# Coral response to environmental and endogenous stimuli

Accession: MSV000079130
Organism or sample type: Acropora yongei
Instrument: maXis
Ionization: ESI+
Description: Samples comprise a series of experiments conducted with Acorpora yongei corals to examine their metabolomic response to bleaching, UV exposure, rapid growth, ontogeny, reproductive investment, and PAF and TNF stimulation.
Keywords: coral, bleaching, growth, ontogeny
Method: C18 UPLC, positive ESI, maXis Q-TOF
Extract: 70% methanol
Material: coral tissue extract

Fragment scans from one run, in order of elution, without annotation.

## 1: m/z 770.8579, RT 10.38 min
INTENSE (over 30%):
226.955,227.964,362.928,430.919
MODERATE (5 to 30%):
158.967,161.015,195.009,200.953,218.922,228.960,242.917,270.973,272.991,294.942,326.035,360.859,360.980,363.936,364.926,378.915,396.917,411.105,411.311,416.892,459.437,490.421,498.889,534.315,536.078,582.829,595.820,628.952,729.579,735.969,768.421,768.476

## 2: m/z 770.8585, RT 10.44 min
INTENSE (over 30%):
226.951,362.928,430.915
MODERATE (5 to 30%):
90.978,108.087,135.009,177.090,227.955,228.958,265.955,294.938,298.169,336.923,363.935,377.433,393.223,396.323,405.263,422.883,432.886,499.222,527.944,589.145,590.799,606.820,615.553,634.439,635.297,650.399,720.812,727.506,767.390,767.567,767.677,768.532,768.576

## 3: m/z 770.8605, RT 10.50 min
INTENSE (over 30%):
226.952
MODERATE (5 to 30%):
111.089,135.015,158.964,200.953,217.086,234.895,265.965,270.983,294.942,303.235,362.929,386.840,394.898,411.291,412.839,413.267,429.897,430.919,441.292,450.853,461.365,467.828,468.823,500.914,508.864,524.261,549.846,564.148,588.141,702.992,708.841,727.493,728.466,728.801,768.781

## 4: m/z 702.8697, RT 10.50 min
INTENSE (over 30%):
226.952,362.930
MODERATE (5 to 30%):
135.003,158.967,228.959,243.938,258.108,270.967,292.934,294.945,303.148,308.225,310.921,326.909,336.930,339.298,340.292,340.924,343.147,363.935,420.896,426.677,430.919,448.949,481.289,498.902,533.929,551.444,579.337,588.740,598.427,654.883,670.859,699.456,699.551,700.984

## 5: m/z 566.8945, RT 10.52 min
INTENSE (over 30%):
158.966,226.952
MODERATE (5 to 30%):
209.080,227.953,228.960,243.951,283.260,288.895,291.906,310.307,312.325,331.854,377.866,565.339
FAINT (up to 5%):
159.967,173.085,200.956,252.970,282.283,284.303,285.724,289.159,294.925,362.914,364.858,388.847,450.346,494.706,504.313,505.230,507.240,563.893,564.649,565.070,565.212,565.254

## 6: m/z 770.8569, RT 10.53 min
INTENSE (over 30%):
226.952,362.929
MODERATE (5 to 30%):
158.967,159.087,216.918,227.953,244.956,270.970,294.938,295.939,310.924,351.115,363.939,364.238,366.906,371.886,380.960,413.279,430.920,431.909,432.890,432.952,448.152,448.278,452.028,472.899,489.884,511.903,535.963,551.308,608.891,624.791,640.841,727.482,767.530,768.344

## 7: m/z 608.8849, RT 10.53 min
INTENSE (over 30%):
200.953,265.958,270.978,336.933
MODERATE (5 to 30%):
132.965,135.006,150.130,158.969,201.960,202.993,226.954,226.984,254.129,264.933,266.962,268.962,270.161,294.937,296.943,296.994,308.889,312.164,339.148,360.915,372.297,392.923,394.886,403.327,404.919,413.283,446.801,525.318,575.292,598.870,607.330,607.369

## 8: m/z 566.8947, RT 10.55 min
INTENSE (over 30%):
158.965,226.952
MODERATE (5 to 30%):
129.993,161.199,209.079,216.040,227.241,227.955,251.124,263.193,274.997,289.906,294.937,298.928,312.132,312.318,332.045,345.166,374.300,378.849,388.897,431.148,433.904,481.214,494.798,499.346,565.258,565.331
FAINT (up to 5%):
179.969,225.756,227.025,297.141,362.925,564.492,564.657

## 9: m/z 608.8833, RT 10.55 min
INTENSE (over 30%):
135.005,200.954,226.954,336.919
MODERATE (5 to 30%):
129.989,131.007,132.990,158.961,218.931,242.948,244.962,265.961,268.939,270.976,276.200,303.231,323.864,329.244,336.928,362.921,363.194,366.917,373.219,374.924,385.330,390.850,393.972,408.888,437.319,540.834,543.276,559.138,568.499,587.860,606.344,606.441

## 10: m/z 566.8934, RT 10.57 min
INTENSE (over 30%):
226.952
MODERATE (5 to 30%):
92.983,135.004,140.957,158.016,158.964,211.095,222.119,225.018,227.959,228.955,265.964,284.261,294.936,322.869,331.334,391.046,406.918,497.457,502.905,520.352,530.323,564.364,565.331
FAINT (up to 5%):
175.124,195.100,200.953,227.112,330.842,349.263,352.959,429.318,440.812,546.471,564.609

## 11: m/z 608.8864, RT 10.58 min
INTENSE (over 30%):
200.953,270.981,336.924
MODERATE (5 to 30%):
124.050,129.984,130.998,135.004,150.127,158.962,163.909,201.953,202.958,216.956,226.951,230.922,251.165,255.116,265.179,265.965,266.977,272.981,297.237,308.919,340.284,379.252,406.967,468.313,475.142,503.753,513.890,517.374,520.833,541.838,605.339,605.407,606.863

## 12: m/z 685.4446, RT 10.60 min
INTENSE (over 30%):
226.952,685.438
MODERATE (5 to 30%):
123.041,149.098,150.127,158.968,175.030,200.953,216.925,260.954,265.961,298.925,303.307,306.205,325.277,341.214,343.884,353.214,357.246,369.901,425.157,435.880,438.202,447.162,484.801,489.038,501.448,526.614,526.856,527.816,556.864,611.132,614.363,682.582,683.571,683.640

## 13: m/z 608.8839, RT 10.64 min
INTENSE (over 30%):
200.952
MODERATE (5 to 30%):
116.051,123.039,135.006,150.127,158.962,174.938,197.968,199.987,201.965,226.954,227.953,265.958,270.980,278.182,294.933,310.929,329.248,336.930,362.937,363.931,390.866,394.886,400.996,401.925,406.904,417.197,479.234,482.315,540.377,544.395,550.126,569.226,606.435
FAINT (up to 5%):
228.949,249.148

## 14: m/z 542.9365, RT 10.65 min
INTENSE (over 30%):
200.955
MODERATE (5 to 30%):
121.058,132.992,133.988,135.001,135.144,136.911,150.127,158.959,182.093,202.957,210.085,226.949,228.756,237.112,244.987,256.964,265.961,270.969,270.994,312.291,390.870,428.842,450.139,469.366,477.285,498.800,505.225,510.801,541.335

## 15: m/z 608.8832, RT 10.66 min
INTENSE (over 30%):
200.955
MODERATE (5 to 30%):
90.978,130.992,135.004,136.006,151.021,158.967,201.013,201.961,202.958,202.993,203.072,218.961,226.953,247.013,248.131,266.959,268.933,270.980,277.164,283.267,301.207,309.148,328.314,336.925,338.968,367.906,369.082,404.935,406.274,470.142,566.452,571.474,573.317,577.394,606.462

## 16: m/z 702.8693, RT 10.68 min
INTENSE (over 30%):
226.953
MODERATE (5 to 30%):
130.989,135.009,158.964,159.205,175.027,190.925,200.954,226.982,228.962,251.213,294.938,311.159,329.245,357.152,362.928,363.929,369.197,382.134,386.202,418.229,430.913,431.916,514.929,559.826,567.959,582.872,583.752,620.535,638.535,659.515,671.384,680.750,699.640,700.539,701.241

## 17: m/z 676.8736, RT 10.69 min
INTENSE (over 30%):
200.956,226.950,336.929
MODERATE (5 to 30%):
129.984,132.990,135.003,136.011,158.963,184.102,202.950,202.995,233.151,242.929,243.945,265.966,268.940,270.977,294.935,308.955,333.952,362.926,365.980,367.077,401.945,404.902,480.843,508.868,673.525
FAINT (up to 5%):
197.965,309.060,337.928,404.911,447.061,503.410,539.465,674.559

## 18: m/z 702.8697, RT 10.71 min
INTENSE (over 30%):
226.951
MODERATE (5 to 30%):
140.143,158.967,159.966,200.959,201.956,226.999,227.957,294.935,310.927,314.863,336.934,337.164,343.253,362.927,375.942,404.914,432.856,436.894,447.314,504.956,548.204,569.430,616.802,645.555,650.895,699.562,700.522
FAINT (up to 5%):
296.953,301.981,365.056,366.148,415.191,420.883,439.878,462.894

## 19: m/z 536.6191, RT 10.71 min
INTENSE (over 30%):
536.613
MODERATE (5 to 30%):
105.068,129.991,135.003,158.966,179.113,195.103,197.980,200.960,209.068,233.229,262.256,271.107,280.261,320.222,336.196,352.324,382.803,398.218,403.074,453.789,471.796,534.241
FAINT (up to 5%):
198.997,231.937,263.255,265.961,298.925,307.798,318.788,352.944,357.784,381.294,381.807,426.816,533.362

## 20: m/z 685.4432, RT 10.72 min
INTENSE (over 30%):
100.960,135.005,158.961,170.999,200.950,216.937,217.934,218.913,226.951,227.962,269.177,281.915,294.930,301.148,311.012,313.001,336.320,347.896,366.910,384.358,394.890,397.044,403.294,404.917,465.862,487.908,500.067,558.494,571.431,577.580,619.573,682.495,682.598,683.496,683.549,683.592

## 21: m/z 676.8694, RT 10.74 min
INTENSE (over 30%):
200.954,226.952,270.975,336.924
MODERATE (5 to 30%):
135.004,158.966,201.953,227.962,243.948,252.874,265.962,266.851,268.945,268.974,271.979,297.914,303.196,319.221,371.261,371.908,394.913,403.070,404.917,405.843,406.967,408.920,437.302,471.328,556.886,576.828,586.895,602.283,628.851,663.439,673.452,673.555

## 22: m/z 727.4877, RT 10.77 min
INTENSE (over 30%):
135.004,685.435,687.448,727.481
MODERATE (5 to 30%):
150.127,156.980,158.960,181.098,226.951,229.087,243.951,244.978,354.911,387.176,404.913,430.908,452.831,454.883,502.923,510.827,527.925,557.051,574.804,601.194,611.520,655.732,657.369,658.416,659.463,666.904,686.431,686.438,724.452,725.348,725.576,725.681

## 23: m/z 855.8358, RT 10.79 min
INTENSE (over 30%):
150.128
MODERATE (5 to 30%):
134.999,135.107,151.133,176.936,226.948,270.975,310.946,314.998,359.227,378.912,404.935,406.976,411.178,420.859,430.923,447.886,447.911,448.936,466.907,488.827,498.902,514.874,515.881,516.888,516.942,582.872,600.912,626.817,650.880,664.995,679.676,692.593,702.886,760.788,853.700

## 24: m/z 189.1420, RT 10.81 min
INTENSE (over 30%):
134.098,149.121
MODERATE (5 to 30%):
108.909,119.083,120.082,135.097,145.081,147.095,147.975,148.108,148.942,150.088,150.122,158.099,159.096,160.113,161.114,174.116,175.114
FAINT (up to 5%):
146.083,156.836

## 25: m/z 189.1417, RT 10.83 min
INTENSE (over 30%):
134.098,149.123
MODERATE (5 to 30%):
107.069,108.088,118.972,120.082,134.020,135.096,136.106,145.089,148.112,157.075,158.097,159.099,161.106,172.099,173.105,174.115

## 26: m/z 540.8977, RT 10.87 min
INTENSE (over 30%):
135.004,200.954,537.610,538.618
MODERATE (5 to 30%):
129.987,136.005,137.109,158.969,181.972,184.078,201.956,226.950,242.242,267.997,269.962,270.973,271.219,280.144,294.934,310.938,327.168,336.934,362.918,367.185,378.947,398.879,405.155,476.233,476.446,533.455,538.436,539.064
FAINT (up to 5%):
166.976,252.770,516.611,539.166

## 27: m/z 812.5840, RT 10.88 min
INTENSE (over 30%):
150.129
MODERATE (5 to 30%):
135.006,151.132,158.967,184.080,200.951,218.928,226.952,265.115,266.975,270.980,294.940,336.930,338.078,341.159,359.024,362.931,401.938,404.918,411.138,430.914,440.910,472.904,472.938,474.927,487.917,514.798,540.910,582.876,584.917,638.275,640.872,674.637,794.552,808.554,810.524

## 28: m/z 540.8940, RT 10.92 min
INTENSE (over 30%):
135.003,200.952,537.615,538.616
MODERATE (5 to 30%):
129.987,132.971,132.988,150.134,151.974,158.966,159.966,198.080,198.961,201.957,203.083,218.925,226.951,263.132,265.954,267.020,267.114,270.985,283.122,283.256,289.934,337.050,358.232,361.335,411.113,414.777,444.258,479.277,514.793,538.310,538.402,538.656

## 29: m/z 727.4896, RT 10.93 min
INTENSE (over 30%):
158.967,685.430,687.446
MODERATE (5 to 30%):
135.010,175.960,179.185,226.955,279.188,320.877,326.901,330.824,336.922,347.013,362.925,420.900,423.025,446.897,451.938,464.887,486.932,500.841,502.879,516.958,548.800,548.866,560.221,614.328,619.523,623.423,625.636,658.400,662.589,686.441,711.586,724.818,725.557

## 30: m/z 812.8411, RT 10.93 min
INTENSE (over 30%):
135.000,150.129,151.134,226.954,294.938,336.929,404.914,472.899
MODERATE (5 to 30%):
107.071,158.972,184.073,200.953,239.114,270.972,271.986,301.217,307.121,336.871,338.964,378.927,401.934,406.963,411.141,422.959,430.918,469.938,474.936,476.884,540.897,543.183,610.949,725.049,765.547,809.565,809.608,810.619

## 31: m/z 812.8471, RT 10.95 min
INTENSE (over 30%):
150.129
MODERATE (5 to 30%):
135.103,151.126,158.965,197.980,226.956,259.122,265.960,270.974,325.015,336.921,337.332,337.936,362.926,406.945,411.142,414.895,419.203,472.904,473.930,474.942,475.951,480.206,483.947,511.926,540.886,542.918,608.892,611.053,671.199,673.924,678.934,680.755,702.805,719.327,745.263

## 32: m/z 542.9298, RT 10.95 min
INTENSE (over 30%):
135.004,200.953
MODERATE (5 to 30%):
136.011,137.172,150.135,158.966,174.943,193.082,202.987,211.041,216.916,226.947,235.130,266.149,270.979,304.827,310.945,324.936,336.934,339.085,353.266,404.174,470.824,514.392,523.313,526.226,540.353,541.126,541.293,541.335,541.381

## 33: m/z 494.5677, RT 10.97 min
INTENSE (over 30%):
494.566
MODERATE (5 to 30%):
139.040,156.076,158.963,163.039,171.061,172.117,182.090,205.107,229.081,235.130,249.880,270.318,272.899,308.801,318.795,335.190,338.796,357.122,397.786,406.811,427.219,485.098,492.336
FAINT (up to 5%):
312.234,357.148,358.191,409.787,492.544

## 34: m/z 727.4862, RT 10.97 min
INTENSE (over 30%):
226.956,685.432,686.443,727.480
MODERATE (5 to 30%):
135.010,158.966,200.947,216.924,259.026,270.983,271.996,277.962,311.005,322.916,362.929,367.207,385.162,404.908,420.918,430.933,466.137,489.861,522.152,535.014,558.894,560.235,650.860,681.638,685.832,686.432,687.411,705.907,724.444,725.355,725.473,725.580

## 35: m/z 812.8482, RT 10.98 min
INTENSE (over 30%):
150.128
MODERATE (5 to 30%):
135.005,135.105,151.134,200.953,218.910,226.951,231.068,243.945,362.921,402.931,404.906,406.958,430.900,470.547,472.897,474.941,515.891,537.902,539.183,540.891,542.938,554.850,605.893,605.942,610.891,629.740,642.166,664.322,676.853,677.089,678.892,718.836,743.487,744.447,809.666

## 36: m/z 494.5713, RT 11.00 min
INTENSE (over 30%):
494.567
MODERATE (5 to 30%):
123.046,135.001,137.057,142.958,148.957,158.966,160.970,172.120,197.898,209.077,226.950,242.867,252.884,265.961,292.971,297.145,298.914,318.804,332.884,335.806,336.813,363.776,424.808,438.222,442.792,445.816,487.930,491.806
FAINT (up to 5%):
270.308,490.910,492.185

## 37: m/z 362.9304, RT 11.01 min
INTENSE (over 30%):
90.980,105.070,158.965,161.013,163.113,226.950,360.205
MODERATE (5 to 30%):
104.970,150.130,227.809,228.958,280.083,305.164,344.191,359.850,361.243

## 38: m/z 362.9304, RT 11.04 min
INTENSE (over 30%):
90.978,158.965
MODERATE (5 to 30%):
121.111,122.977,123.081,159.966,179.143,181.832,207.096,226.955,240.062,242.059,246.919,257.200,261.121,268.303,285.135,328.288,335.150,344.227,358.748,361.168

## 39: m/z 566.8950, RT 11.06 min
INTENSE (over 30%):
158.965,226.953
MODERATE (5 to 30%):
159.966,195.100,227.954,228.961,232.926,239.964,294.936,295.053,310.313,312.326,328.349,361.234,362.929,483.010,520.294,546.430,554.733,564.649
FAINT (up to 5%):
159.016,197.974,228.891,282.279,311.050,314.895,320.963,353.262,356.298,367.192,470.236,563.485,564.502,565.343,565.381

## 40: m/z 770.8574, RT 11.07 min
INTENSE (over 30%):
226.951,294.941,362.927,430.919
MODERATE (5 to 30%):
155.994,158.963,180.057,200.950,227.952,227.980,265.967,270.975,293.868,330.933,362.997,363.904,364.941,390.299,399.228,406.016,429.138,447.907,498.812,498.905,536.621,567.115,570.893,640.870,681.695,685.425,701.430,727.488,728.488,748.519,767.635,768.475
